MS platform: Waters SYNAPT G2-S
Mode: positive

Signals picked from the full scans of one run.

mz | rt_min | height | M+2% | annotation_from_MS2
184.055 | 4.39 | 1.0e4 | - |
231.136 | 4.39 | 7.9e3 | - |
229.121 | 4.39 | 6.6e3 | - |
118.064 | 4.39 | 6.6e3 | - |
105.069 | 4.39 | 6.4e3 | - |
219.136 | 4.39 | 5.4e3 | - |
123.080 | 4.39 | 5.0e3 | - |
431.119 | 4.39 | 4.8e3 | - |
163.111 | 4.39 | 4.6e3 | - |
141.017 | 4.39 | 4.2e3 | - |
199.074 | 4.39 | 4.1e3 | - |
205.121 | 4.39 | 3.9e3 | - |
223.131 | 4.39 | 3.8e3 | - |
401.084 | 4.39 | 3.7e3 | - |
201.125 | 4.39 | 3.7e3 | - |
159.116 | 4.39 | 3.6e3 | - |
273.168 | 4.39 | 3.5e3 | - |
171.079 | 4.39 | 3.3e3 | - |
403.086 | 4.39 | 3.2e3 | - |
147.116 | 4.39 | 3.0e3 | - |
119.085 | 4.39 | 2.9e3 | - |
177.127 | 4.39 | 2.7e3 | - |
143.084 | 4.39 | 2.7e3 | - |
202.066 | 4.39 | 2.6e3 | - |
199.020 | 4.39 | 2.5e3 | - |
145.101 | 4.39 | 2.5e3 | - |
131.085 | 4.39 | 2.4e3 | - |
183.116 | 4.39 | 2.4e3 | - |
159.028 | 4.39 | 2.2e3 | - |
187.110 | 4.39 | 2.2e3 | - |
132.080 | 4.39 | 2.2e3 | - |
133.100 | 4.39 | 2.1e3 | - |
235.094 | 4.39 | 2.1e3 | - |
203.068 | 4.39 | 2.1e3 | - |
429.169 | 4.47 | 1.6e4 | 4 |
253.141 | 4.47 | 3.1e3 | - |
409.180 | 4.47 | 3.0e3 | - |
293.136 | 4.60 | 1.3e4 | - |
235.131 | 4.60 | 4.5e3 | - |
450.172 | 4.60 | 3.7e3 | - |
113.963 | 4.60 | 2.5e3 | - |
354.225 | 4.60 | 2.3e3 | - |
369.149 | 4.66 | 3.0e5 | - |
311.146 | 4.66 | 2.4e4 | - |
391.131 | 4.66 | 1.3e4 | 5 |
184.056 | 4.66 | 1.0e4 | - |
135.116 | 4.66 | 8.3e3 | - |
107.085 | 4.66 | 7.2e3 | - |
286.199 | 4.66 | 7.2e3 | - |
330.225 | 4.66 | 6.4e3 | - |
247.131 | 4.66 | 5.0e3 | - |
431.119 | 4.66 | 4.6e3 | - |
401.082 | 4.66 | 3.0e3 | - |
172.975 | 4.66 | 2.9e3 | - |
231.136 | 4.66 | 2.6e3 | - |
291.118 | 4.66 | 2.5e3 | - |
328.209 | 4.74 | 7.2e3 | - |
137.987 | 4.74 | 3.4e3 | - |
163.074 | 4.80 | 5.2e3 | - |
121.064 | 4.80 | 3.9e3 | - |
181.085 | 4.80 | 2.0e3 | - |
330.225 | 4.93 | 9.1e4 | - |
276.157 | 4.93 | 5.9e3 | - |
253.142 | 4.93 | 2.4e3 | - |
385.144 | 4.93 | 2.1e3 | - |
303.084 | 4.99 | 1.3e5 | - |
501.095 | 4.99 | 3.5e4 | - |
267.118 | 4.99 | 2.5e4 | - |
325.065 | 4.99 | 8.5e3 | - |
177.053 | 4.99 | 4.8e3 | - |
153.017 | 4.99 | 4.2e3 | - |
532.025 | 4.99 | 3.7e3 | - |
203.105 | 4.99 | 3.5e3 | - |
461.103 | 4.99 | 3.3e3 | - |
523.077 | 4.99 | 2.9e3 | - |
199.020 | 4.99 | 2.3e3 | - |
450.172 | 5.13 | 2.1e4 | - | C22H28NO9+
195.911 | 5.13 | 3.1e3 | - |
233.077 | 5.20 | 3.1e3 | - |
429.169 | 5.20 | 2.7e3 | - |
286.199 | 5.26 | 9.7e5 | - |
407.161 | 5.26 | 8.5e3 | - |
308.181 | 5.26 | 4.3e3 | - |
227.126 | 5.32 | 3.1e4 | - |
249.108 | 5.32 | 4.6e3 | - |
199.020 | 5.40 | 3.8e3 | - |
407.127 | 5.40 | 2.6e3 | - |
165.090 | 5.40 | 2.2e3 | - |
463.153 | 5.46 | 4.5e4 | - |
330.225 | 5.46 | 3.4e4 | - |
151.074 | 5.46 | 1.8e4 | - |
247.131 | 5.46 | 7.5e3 | - |
409.143 | 5.59 | 2.6e3 | - |
303.084 | 5.67 | 4.5e3 | - |
345.185 | 5.67 | 1.9e3 | - |
286.199 | 5.73 | 2.6e4 | - |
130.049 | 5.73 | 8.2e3 | - |
452.188 | 5.73 | 5.7e3 | - |
125.095 | 5.73 | 3.2e3 | - |
267.119 | 5.79 | 1.9e4 | - |
328.209 | 5.79 | 1.2e4 | - |
207.099 | 5.79 | 4.2e3 | - |
249.109 | 5.79 | 3.2e3 | - |
247.093 | 5.79 | 2.7e3 | - |
425.175 | 5.79 | 2.1e3 | - |
473.193 | 5.87 | 3.0e3 | - |
237.184 | 5.87 | 2.6e3 | - |
450.172 | 5.92 | 4.0e4 | - | C22H28NO9+
298.199 | 5.92 | 1.7e4 | - |
469.200 | 5.92 | 8.3e3 | - |
199.020 | 5.92 | 6.8e3 | - |
385.143 | 5.92 | 4.9e3 | - |
407.161 | 5.92 | 3.4e3 | - |
431.184 | 5.92 | 2.1e3 | - |
480.182 | 5.92 | 2.0e3 | - |
278.173 | 6.00 | 3.6e5 | - |
330.225 | 6.00 | 2.2e5 | - |
454.203 | 6.00 | 1.6e5 | - | C22H32NO9+
288.215 | 6.00 | 6.0e4 | - |
476.185 | 6.00 | 5.6e4 | - |
300.155 | 6.00 | 1.2e4 | - |
369.149 | 6.00 | 9.9e3 | - |
293.134 | 6.00 | 5.5e3 | - |
435.158 | 6.00 | 3.7e3 | - |
229.140 | 6.00 | 3.6e3 | - |
463.153 | 6.00 | 3.4e3 | - |
374.250 | 6.00 | 3.3e3 | - |
477.169 | 6.00 | 3.1e3 | - |
165.089 | 6.00 | 2.8e3 | - |
201.126 | 6.00 | 2.7e3 | - |
151.075 | 6.00 | 2.5e3 | - |
455.184 | 6.06 | 7.2e3 | - |
455.221 | 6.06 | 2.9e3 | - |
310.199 | 6.14 | 1.6e6 | - |
464.187 | 6.14 | 5.7e5 | 4 | C23H30NO9+
565.256 | 6.14 | 1.0e5 | - |
331.225 | 6.14 | 9.3e4 | - |
251.126 | 6.14 | 4.0e4 | - |
145.064 | 6.14 | 2.5e4 | - |
271.204 | 6.14 | 2.5e4 | - |
347.219 | 6.14 | 2.3e4 | - |
507.253 | 6.14 | 2.0e4 | - |
349.235 | 6.14 | 1.8e4 | - |
563.240 | 6.14 | 1.5e4 | - |
308.184 | 6.14 | 1.4e4 | - |
489.243 | 6.14 | 1.3e4 | - |
478.166 | 6.14 | 1.3e4 | - |
329.209 | 6.14 | 1.2e4 | - |
253.193 | 6.14 | 1.1e4 | - |
291.115 | 6.14 | 1.0e4 | - |
332.181 | 6.14 | 9.2e3 | - |
273.107 | 6.14 | 8.7e3 | - |
203.069 | 6.14 | 7.6e3 | - |
290.172 | 6.14 | 6.8e3 | - |
115.054 | 6.14 | 6.6e3 | - |
131.085 | 6.14 | 5.0e3 | - |
255.209 | 6.14 | 3.9e3 | - |
163.074 | 6.14 | 3.7e3 | - |
105.069 | 6.14 | 3.3e3 | - |
117.069 | 6.14 | 3.2e3 | - |
119.085 | 6.14 | 3.0e3 | - |
317.209 | 6.14 | 2.8e3 | - |
300.215 | 6.20 | 3.3e6 | 2 |
312.215 | 6.20 | 4.0e5 | - | C17H30NO4+
457.200 | 6.20 | 4.9e4 | - |
139.111 | 6.20 | 2.4e4 | - |
263.124 | 6.20 | 1.8e4 | - |
322.197 | 6.20 | 1.5e4 | - |
253.141 | 6.20 | 1.2e4 | - |
334.197 | 6.20 | 4.3e3 | - |
409.144 | 6.20 | 3.1e3 | - |
161.095 | 6.20 | 2.7e3 | - |
187.147 | 6.20 | 2.2e3 | - |
275.123 | 6.20 | 2.1e3 | - |
330.225 | 6.26 | 2.4e4 | - |
411.159 | 6.26 | 2.0e4 | - |
223.168 | 6.26 | 7.4e3 | - |
235.130 | 6.26 | 5.6e3 | - |
318.207 | 6.26 | 4.6e3 | - |
205.157 | 6.26 | 4.5e3 | - |
281.171 | 6.26 | 3.9e3 | - |
133.100 | 6.26 | 3.7e3 | - |
145.100 | 6.26 | 3.7e3 | - |
316.191 | 6.26 | 3.3e3 | - |
281.135 | 6.26 | 3.3e3 | - |
195.137 | 6.26 | 3.1e3 | - |
449.173 | 6.26 | 2.8e3 | - |
297.165 | 6.26 | 2.7e3 | - |
381.187 | 6.26 | 2.5e3 | - |
177.127 | 6.26 | 2.1e3 | - |
315.176 | 6.26 | 2.1e3 | - |
365.118 | 6.34 | 1.0e5 | - |
288.157 | 6.34 | 8.3e4 | - |
354.098 | 6.34 | 5.4e4 | - | C16H20NO6S+
274.142 | 6.34 | 3.8e4 | - |
358.256 | 6.34 | 1.8e4 | - |
296.123 | 6.34 | 1.7e4 | - |
310.139 | 6.34 | 9.7e3 | - |
189.088 | 6.34 | 9.1e3 | - |
121.101 | 6.34 | 7.5e3 | - |
149.095 | 6.34 | 6.7e3 | - |
285.180 | 6.34 | 6.0e3 | - |
237.109 | 6.34 | 5.6e3 | - |
505.236 | 6.34 | 5.4e3 | - |
398.061 | 6.34 | 5.2e3 | - |
167.105 | 6.34 | 3.8e3 | - |
189.053 | 6.34 | 2.1e3 | - |
201.163 | 6.34 | 2.0e3 | - |
383.164 | 6.34 | 2.0e3 | - |
272.128 | 6.34 | 1.9e3 | - |
201.053 | 6.40 | 5.4e4 | - |
289.216 | 6.40 | 9.6e3 | - |
327.142 | 6.40 | 7.4e3 | - |
123.116 | 6.40 | 6.7e3 | - |
389.116 | 6.40 | 5.2e3 | - |
151.111 | 6.40 | 4.1e3 | - |
159.116 | 6.40 | 2.3e3 | - |
273.182 | 6.40 | 2.2e3 | - |
207.100 | 6.40 | 1.9e3 | - |
367.133 | 6.48 | 1.1e5 | - |
199.020 | 6.48 | 2.3e4 | - |
287.199 | 6.48 | 1.7e4 | - |
413.175 | 6.48 | 1.4e4 | - |
351.139 | 6.48 | 9.1e3 | - |
267.121 | 6.48 | 8.7e3 | - |
349.197 | 6.48 | 8.4e3 | - |
549.262 | 6.48 | 7.9e3 | - |
191.104 | 6.48 | 5.8e3 | - |
354.225 | 6.48 | 5.8e3 | - |
172.975 | 6.48 | 3.8e3 | - |
173.095 | 6.48 | 3.4e3 | - |
335.181 | 6.48 | 3.2e3 | - |
397.179 | 6.48 | 3.0e3 | - |
353.192 | 6.48 | 2.5e3 | - |
481.200 | 6.48 | 2.5e3 | - |
135.116 | 6.48 | 2.4e3 | - |
247.167 | 6.48 | 2.3e3 | - |
279.155 | 6.48 | 2.2e3 | - |
232.995 | 6.48 | 2.1e3 | - |
427.191 | 6.48 | 2.0e3 | - |
175.110 | 6.48 | 1.9e3 | - |
265.139 | 6.54 | 1.9e4 | - |
529.256 | 6.54 | 1.3e4 | - |
357.243 | 6.54 | 1.1e4 | - |
344.240 | 6.54 | 8.4e3 | - |
414.297 | 6.54 | 5.7e3 | - |
437.174 | 6.54 | 4.3e3 | - |
400.266 | 6.54 | 3.1e3 | - |
239.162 | 6.54 | 3.1e3 | - |
277.214 | 6.54 | 2.7e3 | - |
425.174 | 6.54 | 2.4e3 | - |
261.144 | 6.54 | 2.3e3 | - |
314.173 | 6.54 | 2.0e3 | - |
177.089 | 6.54 | 1.9e3 | - |
430.291 | 6.62 | 2.0e4 | - |
451.189 | 6.62 | 8.3e3 | - |
439.190 | 6.62 | 6.6e3 | - |
483.215 | 6.62 | 3.2e3 | - |
215.104 | 6.62 | 3.0e3 | - |
147.116 | 6.62 | 3.0e3 | - |
233.115 | 6.62 | 2.7e3 | - |
231.137 | 6.62 | 2.5e3 | - |
353.244 | 6.62 | 2.0e3 | - |
476.187 | 6.68 | 1.7e4 | - |
293.134 | 6.68 | 9.8e3 | - |
295.149 | 6.68 | 8.6e3 | - |
204.085 | 6.68 | 6.9e3 | - |
411.158 | 6.68 | 5.0e3 | - |
138.054 | 6.68 | 4.6e3 | - |
591.309 | 6.68 | 3.2e3 | - |
413.262 | 6.68 | 2.8e3 | - |
207.136 | 6.68 | 2.0e3 | - |
221.152 | 6.68 | 2.0e3 | - |
151.074 | 6.68 | 1.9e3 | - |
314.230 | 6.74 | 6.5e5 | - |
356.240 | 6.74 | 5.3e4 | - |
338.230 | 6.74 | 2.2e4 | - |
213.145 | 6.74 | 1.4e4 | - |
355.260 | 6.74 | 1.3e4 | - |
299.195 | 6.74 | 1.0e4 | - |
277.139 | 6.74 | 7.6e3 | - |
149.095 | 6.74 | 6.0e3 | - |
373.270 | 6.74 | 5.3e3 | - |
453.206 | 6.74 | 4.6e3 | - |
153.127 | 6.74 | 3.8e3 | - |
443.185 | 6.74 | 2.6e3 | - |
401.211 | 6.74 | 2.5e3 | - |
193.121 | 6.74 | 2.1e3 | - |
118.065 | 6.74 | 2.0e3 | - |
466.192 | 6.82 | 2.9e4 | - |
219.173 | 6.82 | 1.6e4 | - |
453.169 | 6.82 | 1.3e4 | - |
237.146 | 6.82 | 1.3e4 | - |
412.281 | 6.82 | 7.8e3 | - |
435.194 | 6.82 | 5.8e3 | - |
326.230 | 6.82 | 4.8e3 | - |
521.266 | 6.82 | 2.3e3 | - |
358.256 | 6.88 | 6.8e4 | - |
441.205 | 6.88 | 2.0e4 | - |
257.224 | 6.88 | 2.0e4 | - |
414.296 | 6.88 | 1.5e4 | - |
386.286 | 6.88 | 9.5e3 | - |
648.329 | 6.88 | 5.0e3 | - |
189.163 | 6.88 | 3.3e3 | - |
265.176 | 6.88 | 2.9e3 | - |
229.123 | 6.88 | 2.7e3 | - |
207.173 | 6.88 | 2.5e3 | - |
161.131 | 6.88 | 2.4e3 | - |
395.166 | 6.88 | 2.1e3 | - |
321.165 | 6.88 | 1.9e3 | - |
323.181 | 6.88 | 1.9e3 | - |
209.116 | 6.96 | 3.3e5 | - |
251.126 | 6.96 | 2.6e4 | - |
485.231 | 6.96 | 1.8e4 | - |
369.149 | 6.96 | 1.8e4 | - |
261.108 | 6.96 | 1.1e4 | - |
409.217 | 6.96 | 4.3e3 | - |
251.199 | 6.96 | 4.2e3 | - |
651.365 | 6.96 | 3.9e3 | - |
511.246 | 6.96 | 3.5e3 | - |
227.068 | 6.96 | 2.4e3 | - |
309.203 | 6.96 | 2.4e3 | - |
328.246 | 7.02 | 1.3e5 | - |
437.211 | 7.02 | 2.8e4 | - |
300.157 | 7.02 | 7.7e3 | - |
255.209 | 7.02 | 7.5e3 | - |
489.241 | 7.02 | 6.8e3 | - |
203.178 | 7.02 | 6.3e3 | - |
340.245 | 7.02 | 5.7e3 | - |
455.220 | 7.02 | 3.5e3 | - |
393.148 | 7.02 | 3.5e3 | - |
263.199 | 7.02 | 2.5e3 | - |
357.276 | 7.10 | 1.3e4 | - |
344.185 | 7.10 | 2.2e3 | - |
325.161 | 7.10 | 2.0e3 | - |
414.296 | 7.16 | 2.6e4 | - |
384.271 | 7.16 | 1.1e4 | - |
300.197 | 7.16 | 5.7e3 | - |
163.147 | 7.16 | 3.2e3 | - |
479.270 | 7.16 | 3.1e3 | - |
223.167 | 7.16 | 2.5e3 | - |
355.260 | 7.22 | 1.2e4 | - |
301.073 | 7.22 | 5.7e3 | - |
443.221 | 7.22 | 4.8e3 | - |
373.271 | 7.22 | 4.6e3 | - |
279.091 | 7.22 | 4.1e3 | - |
382.256 | 7.22 | 2.1e3 | - |
513.262 | 7.30 | 2.3e4 | - |
342.261 | 7.30 | 1.8e4 | - |
279.230 | 7.30 | 8.6e3 | - |
535.245 | 7.30 | 2.4e3 | - |
271.186 | 7.36 | 5.6e3 | - |
469.237 | 7.36 | 2.1e3 | - |
288.287 | 7.44 | 7.0e4 | - |
419.200 | 7.44 | 4.1e3 | - |
237.146 | 7.49 | 4.9e3 | - |
405.221 | 7.49 | 3.1e3 | - |
100.956 | 7.49 | 2.0e3 | - |
449.247 | 7.57 | 4.9e3 | - |
515.278 | 7.57 | 4.6e3 | - |
493.271 | 7.57 | 2.8e3 | - |
230.247 | 7.57 | 2.2e3 | - |
251.126 | 7.63 | 3.1e3 | - |
350.251 | 7.77 | 2.8e3 | - |
268.262 | 7.90 | 2.0e4 | - |
258.278 | 7.96 | 2.5e4 | - |
316.319 | 7.96 | 1.6e4 | - |
285.202 | 7.96 | 5.9e3 | - |
337.232 | 7.96 | 2.2e3 | - |
307.186 | 8.04 | 2.0e3 | - |
359.238 | 8.15 | 2.0e4 | - |
375.211 | 8.15 | 2.0e3 | - |
241.176 | 8.23 | 5.6e3 | - |
139.987 | 8.50 | 3.5e3 | - |
261.130 | 8.50 | 1.9e3 | - |
365.133 | 8.62 | 7.5e4 | - |
335.123 | 8.70 | 5.6e4 | - |
351.097 | 8.70 | 3.5e4 | - |
317.206 | 8.70 | 2.9e3 | - |
421.230 | 8.70 | 2.3e3 | - |
301.139 | 8.76 | 3.5e4 | - |
727.427 | 8.76 | 1.9e4 | - |
705.413 | 8.76 | 1.0e4 | - |
551.315 | 8.76 | 7.1e3 | - |
716.433 | 8.76 | 2.8e3 | - |
277.212 | 8.76 | 1.9e3 | - |
639.375 | 8.84 | 4.9e3 | - |
661.388 | 8.84 | 3.3e3 | - |
727.456 | 8.97 | 6.4e3 | - |
683.429 | 8.97 | 4.7e3 | - |
228.231 | 8.97 | 4.5e3 | - |
283.222 | 8.97 | 2.4e3 | - |
311.124 | 9.03 | 6.5e3 | - |
313.211 | 9.03 | 5.6e3 | - |
375.247 | 9.03 | 5.3e3 | - |
331.222 | 9.03 | 4.8e3 | - |
350.263 | 9.09 | 4.8e3 | - |
443.330 | 9.23 | 4.4e3 | - |
228.231 | 9.23 | 3.3e3 | - |
487.356 | 9.23 | 2.5e3 | - |
